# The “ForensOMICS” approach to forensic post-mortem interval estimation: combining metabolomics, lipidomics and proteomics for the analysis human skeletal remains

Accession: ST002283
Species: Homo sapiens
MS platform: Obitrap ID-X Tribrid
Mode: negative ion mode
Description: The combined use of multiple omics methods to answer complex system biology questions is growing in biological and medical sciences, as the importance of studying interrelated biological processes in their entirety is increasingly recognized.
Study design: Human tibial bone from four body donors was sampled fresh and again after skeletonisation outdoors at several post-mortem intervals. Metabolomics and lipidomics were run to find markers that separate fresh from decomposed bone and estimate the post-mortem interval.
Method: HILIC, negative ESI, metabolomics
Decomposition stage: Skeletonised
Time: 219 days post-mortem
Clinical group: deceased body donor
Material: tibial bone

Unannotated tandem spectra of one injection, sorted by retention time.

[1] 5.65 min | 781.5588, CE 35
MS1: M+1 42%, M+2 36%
781.557 74
745.582 100
655.809 10
564.822 10
536.438 17
520.445 8
511.351 9
506.430 36
502.438 11
488.420 24
425.275 10
314.927 8
255.231 9
92.091 5

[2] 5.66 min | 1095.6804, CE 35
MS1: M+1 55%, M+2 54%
1059.706 100
1015.674 46
825.638 20
784.255 17
578.468 18
544.519 18
503.665 17
159.020 12
125.097 12
123.019 12
106.870 9

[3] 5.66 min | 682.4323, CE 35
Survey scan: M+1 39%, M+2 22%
649.423 13
465.910 11
457.863 13
457.013 12
396.205 11
348.653 12
158.974 97
115.920 64
100.933 100

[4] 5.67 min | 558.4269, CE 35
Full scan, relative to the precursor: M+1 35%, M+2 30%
558.428 71
522.451 100
478.076 18
419.057 17
122.144 16

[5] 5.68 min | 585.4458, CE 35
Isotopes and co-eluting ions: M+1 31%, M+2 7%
291.264 87
142.909 85
139.006 100
107.992 85
90.918 89

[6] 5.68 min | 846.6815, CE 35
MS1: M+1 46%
846.682 100
466.824 7
291.979 8
220.031 6
189.022 6
173.837 5
152.825 6
136.040 5
121.138 4
96.959 8
91.001 3

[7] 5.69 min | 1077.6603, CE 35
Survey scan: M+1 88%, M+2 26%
1031.654 100
976.493 18
517.520 16
392.327 17
155.853 12
135.180 12
133.883 11
127.932 12
109.942 9

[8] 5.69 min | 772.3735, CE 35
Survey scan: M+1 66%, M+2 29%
752.503 15
726.476 55
594.381 100
478.086 17
462.285 57
413.237 12
375.274 13
340.148 13
315.820 13
238.025 13
203.189 10
182.813 10
158.974 47
124.022 12
121.929 8
115.920 17
102.888 8
100.933 56

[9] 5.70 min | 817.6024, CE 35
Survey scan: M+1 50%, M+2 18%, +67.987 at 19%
771.598 100
562.457 22
536.673 5
532.446 29
514.436 41
425.273 4
412.352 5
267.001 5
235.207 4
195.070 5
192.065 5
186.124 5
168.113 11

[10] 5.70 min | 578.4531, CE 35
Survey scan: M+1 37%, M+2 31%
542.517 21
542.477 100
534.487 40
517.457 19
506.213 19
361.825 21
355.997 19
295.226 43
186.930 17
141.877 17
130.975 16
113.086 17

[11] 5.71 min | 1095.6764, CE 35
1059.710 100
857.153 60
322.213 59
282.125 59
223.813 53
176.057 61
139.054 45

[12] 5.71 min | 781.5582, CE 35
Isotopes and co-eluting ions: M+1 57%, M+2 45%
781.555 55
745.581 100
550.456 14
520.446 33
506.430 15
502.435 33
489.414 13
486.678 10
443.371 10
341.036 10
182.194 7
156.110 11
150.869 8
117.845 6
98.075 5
90.867 5

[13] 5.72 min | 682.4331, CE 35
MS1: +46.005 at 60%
633.036 24
485.159 27
223.893 25
220.798 23
196.837 24
158.974 57
141.899 27
128.155 22
115.920 34
100.933 100

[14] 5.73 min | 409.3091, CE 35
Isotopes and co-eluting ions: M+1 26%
409.309 100
339.310 5
327.099 5
317.910 6
311.824 5
270.291 5
150.011 5

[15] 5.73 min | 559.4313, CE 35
556.218 6
513.429 20
513.286 8
301.127 5
279.322 4
257.874 4
183.195 5
119.120 4
112.985 100
78.962 4

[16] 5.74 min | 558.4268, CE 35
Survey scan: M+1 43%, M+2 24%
388.129 83
306.206 75
260.131 86
226.035 100
166.192 91
121.134 84
102.881 83
92.031 81
77.988 78

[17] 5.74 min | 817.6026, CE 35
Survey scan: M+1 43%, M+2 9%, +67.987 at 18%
771.597 100
562.457 22
532.446 40
514.435 40
425.277 7
417.902 7
229.107 6
186.123 6
182.168 5
168.113 9
137.831 5
130.087 10

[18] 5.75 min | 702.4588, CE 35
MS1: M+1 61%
690.754 28
576.902 28
558.440 34
543.320 26
417.679 26
364.451 29
295.996 26
158.975 62
124.931 28
115.921 41
100.934 100

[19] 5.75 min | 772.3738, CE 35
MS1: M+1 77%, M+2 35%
726.477 72
672.426 23
594.381 100
462.285 85
375.235 20
343.678 18
312.098 23
293.088 23
284.289 20
256.713 21
238.857 18
158.974 77
115.920 29
115.008 11
100.933 55
90.112 10

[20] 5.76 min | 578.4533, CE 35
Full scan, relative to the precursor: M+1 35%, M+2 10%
578.453 44
542.477 100
445.519 10
387.180 10

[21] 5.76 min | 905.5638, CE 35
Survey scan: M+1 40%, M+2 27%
820.887 42
698.279 39
572.889 45
536.538 41
251.313 41
223.743 34
215.884 37
203.978 32
171.102 32
158.974 100
115.920 32
113.104 24
100.933 65
93.064 21

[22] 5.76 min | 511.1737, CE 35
465.169 72
364.405 17
333.072 100
315.062 35
238.930 33
228.015 15
112.985 41
111.876 14
102.956 57
72.923 17

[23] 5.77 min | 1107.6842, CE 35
1090.552 100
1071.705 96
984.337 75
595.322 82
519.936 79
506.843 77
444.391 65
282.097 78
265.953 65
194.109 68
177.870 62
147.057 52
117.099 48
107.067 47

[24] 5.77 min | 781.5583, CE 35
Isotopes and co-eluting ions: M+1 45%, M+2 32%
781.557 69
745.582 100
702.598 17
634.117 14
520.445 35
502.436 35
400.815 15
284.839 14
252.981 13
234.770 12
210.020 13
182.855 14
181.961 13
168.113 16
156.031 11
154.854 11
132.040 9
108.875 9

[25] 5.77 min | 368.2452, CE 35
335.283 16
324.092 100
296.097 46
236.727 14
236.206 15
224.076 70
213.098 15
199.044 38
156.997 15

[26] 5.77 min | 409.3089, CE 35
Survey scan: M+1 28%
409.309 100
321.406 4
244.883 3
173.412 8
173.403 29
109.522 4
87.889 4
64.780 3

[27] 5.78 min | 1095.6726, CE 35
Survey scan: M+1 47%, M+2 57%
809.888 90
420.189 100
398.149 85
281.948 91
229.239 76

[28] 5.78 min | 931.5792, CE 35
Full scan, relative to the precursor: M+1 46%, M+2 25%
767.654 100
556.513 91
522.562 87
509.498 76
284.873 85
202.794 71
163.810 81
158.974 98
139.931 56
100.933 69

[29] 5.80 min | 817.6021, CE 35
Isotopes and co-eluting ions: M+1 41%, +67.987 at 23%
771.597 100
623.301 17
562.456 25
532.446 37
515.076 15
514.435 39
375.924 15
311.154 16
292.790 15
134.158 11
127.827 12
126.912 9
122.114 11
98.122 9
97.964 7
96.025 7

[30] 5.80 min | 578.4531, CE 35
542.478 100
429.325 71
398.473 95
304.827 68
291.797 87
251.948 68
247.925 71

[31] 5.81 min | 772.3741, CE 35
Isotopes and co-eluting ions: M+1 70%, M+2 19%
726.477 34
594.381 100
462.284 60
426.775 14
375.297 14
322.302 14
245.044 12
237.022 11
235.201 12
210.940 14
180.996 15
158.975 44
134.920 12
115.920 19
102.974 7
102.864 8
101.871 7
100.933 44

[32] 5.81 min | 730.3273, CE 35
684.436 100
646.970 15
594.387 52
552.338 86
541.874 14
462.288 95
319.143 16
255.934 14
158.975 28
115.921 18
100.933 26
93.874 12

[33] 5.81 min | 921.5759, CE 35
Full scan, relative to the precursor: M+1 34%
754.891 90
619.330 100
539.175 77
363.305 74
337.089 69
311.039 74
301.236 74
239.200 80
163.201 60
159.128 61
129.879 51
122.146 50
103.106 39
103.101 45
103.020 42

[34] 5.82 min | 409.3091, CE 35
409.309 100
193.798 12
131.174 11
119.884 14
116.068 11
114.136 11
113.068 11
109.914 10
109.909 13

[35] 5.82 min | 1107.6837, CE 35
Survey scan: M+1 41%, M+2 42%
1071.706 100
1027.681 40
838.922 18
725.186 20
571.852 20
456.777 22
194.886 17
167.824 17
131.007 13
119.154 16
114.883 13
113.095 14

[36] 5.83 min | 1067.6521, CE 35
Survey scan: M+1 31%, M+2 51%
1048.539 20
1031.677 100
993.324 18
987.657 23
733.732 20
660.914 18
631.287 19
460.425 24
343.942 19
276.973 17
191.825 16
182.970 15
158.110 18
116.064 14

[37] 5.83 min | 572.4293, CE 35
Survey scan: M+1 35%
392.484 40
368.854 42
234.157 94
233.153 100
187.230 44
96.916 41
94.089 34
79.113 42

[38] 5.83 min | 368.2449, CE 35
324.091 100
296.097 47
251.998 15
224.076 51
208.790 14
199.045 23
183.049 15
72.926 13

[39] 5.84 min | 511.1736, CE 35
465.168 97
421.407 19
338.163 28
333.072 100
330.062 23
318.339 21
315.061 58
312.353 21
238.930 43
232.157 22
225.999 31
147.134 22
120.097 19
112.985 39
102.956 70

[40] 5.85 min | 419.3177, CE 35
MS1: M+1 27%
414.172 23
357.281 63
343.683 31
284.930 30
157.202 21
148.955 31
143.054 22
89.024 100
65.949 25

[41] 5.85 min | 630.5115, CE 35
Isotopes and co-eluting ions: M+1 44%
630.511 100
417.258 4
406.722 4
361.808 4
361.240 9
266.032 4
129.893 4
117.160 4
97.101 4
96.956 5
93.052 4

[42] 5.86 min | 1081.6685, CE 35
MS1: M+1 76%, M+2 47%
1045.692 100
1001.666 56
812.391 22
440.930 20
227.156 19
209.036 18
173.882 19
137.159 14
115.128 14
112.840 12
105.860 12

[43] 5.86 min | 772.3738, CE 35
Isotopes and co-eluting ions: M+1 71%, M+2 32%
761.125 20
726.479 54
594.381 100
462.285 54
381.939 23
288.090 19
254.887 19
218.930 18
158.974 42
115.920 14
109.971 10
109.079 11
100.933 51
88.004 10

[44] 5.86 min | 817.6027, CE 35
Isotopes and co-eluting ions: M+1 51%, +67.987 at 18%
771.595 100
567.262 19
532.446 21
528.450 33
514.434 19
454.261 16
270.746 16
266.805 13
236.147 17
206.119 14
187.133 13
151.856 12
95.953 10

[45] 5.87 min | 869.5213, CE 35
716.945 70
710.311 65
700.671 73
676.263 100
372.675 88
182.884 56
128.904 53
125.018 48
112.985 62
104.125 40

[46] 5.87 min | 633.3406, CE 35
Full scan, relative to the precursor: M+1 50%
368.247 93
354.943 100
206.796 82
161.980 79

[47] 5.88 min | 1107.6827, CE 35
1071.706 100
1027.682 37
732.863 7
677.321 9
536.247 11
465.814 8
418.206 8
407.829 8
383.419 7
204.875 7
190.129 6
172.109 8
144.008 5
132.116 6
122.985 6
122.150 6
122.145 5
122.018 5

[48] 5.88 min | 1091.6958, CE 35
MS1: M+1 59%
1045.691 100
1001.665 38
480.172 11
394.311 13
391.734 11
286.240 11
267.734 11
263.236 10
177.133 10
162.195 9
122.102 7

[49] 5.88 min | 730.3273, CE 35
684.436 93
594.385 65
577.794 10
552.339 75
462.288 100
402.330 9
295.156 9
175.811 9
158.976 28
120.118 9
115.120 9
102.044 9
100.934 25
84.875 10

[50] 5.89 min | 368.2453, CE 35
324.092 100
296.097 50
280.279 13
268.065 20
224.076 77
199.044 29
183.050 19
156.997 16

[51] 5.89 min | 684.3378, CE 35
638.414 48
612.384 29
552.330 26
506.322 99
495.281 25
476.831 25
255.773 22
225.853 26
181.017 25
158.975 31
115.920 23
112.985 100
100.933 31

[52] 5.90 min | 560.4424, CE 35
547.568 10
543.476 17
481.684 9
295.226 38
268.333 8
146.908 9
122.110 11
112.985 100
74.041 9

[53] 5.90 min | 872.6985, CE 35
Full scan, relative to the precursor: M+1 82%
872.698 100
658.001 10
645.507 8
529.766 9
434.830 9
412.093 8
252.103 8
162.819 7
122.097 5
119.960 5
109.068 6
103.000 5
99.131 4
96.959 7

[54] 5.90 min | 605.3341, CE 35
464.378 22
379.697 16
303.860 17
158.975 100
132.944 16
118.964 17
115.920 69
112.985 19
100.933 81

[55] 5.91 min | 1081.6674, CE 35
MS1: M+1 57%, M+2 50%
1081.676 8
1045.690 100
1001.663 38
983.650 9
971.666 5
721.353 6
536.247 11
518.516 6
507.475 5
418.209 6
354.275 5

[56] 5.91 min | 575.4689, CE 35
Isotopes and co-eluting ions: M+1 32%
575.469 100
503.060 2
425.105 2
347.225 2
311.190 2
220.258 2
219.191 2
164.146 2
122.125 2
122.120 2

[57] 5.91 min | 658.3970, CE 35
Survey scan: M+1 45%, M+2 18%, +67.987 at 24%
614.392 88
482.296 100
481.297 34
480.295 34
464.284 18
392.277 12
349.793 11
312.207 12
290.792 13
290.767 13
241.215 16
239.200 18
223.277 13
135.136 13

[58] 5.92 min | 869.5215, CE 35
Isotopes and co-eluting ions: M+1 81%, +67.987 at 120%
783.276 100
604.253 100
517.065 88
373.215 77
353.038 88
275.141 85
191.944 71
177.071 66
173.071 71
112.985 100
103.875 47
101.868 45
100.894 44
99.045 40

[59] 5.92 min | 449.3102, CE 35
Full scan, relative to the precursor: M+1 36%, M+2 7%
418.736 95
321.247 98
309.097 100
178.896 100
134.981 91

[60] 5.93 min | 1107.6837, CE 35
1071.706 100
1027.679 41
926.240 21
701.492 15
646.734 15
633.351 16
473.922 17
423.371 20
345.745 15
306.243 13
298.268 16
261.772 13
207.131 14
160.915 12
150.888 11
129.017 12
110.030 7
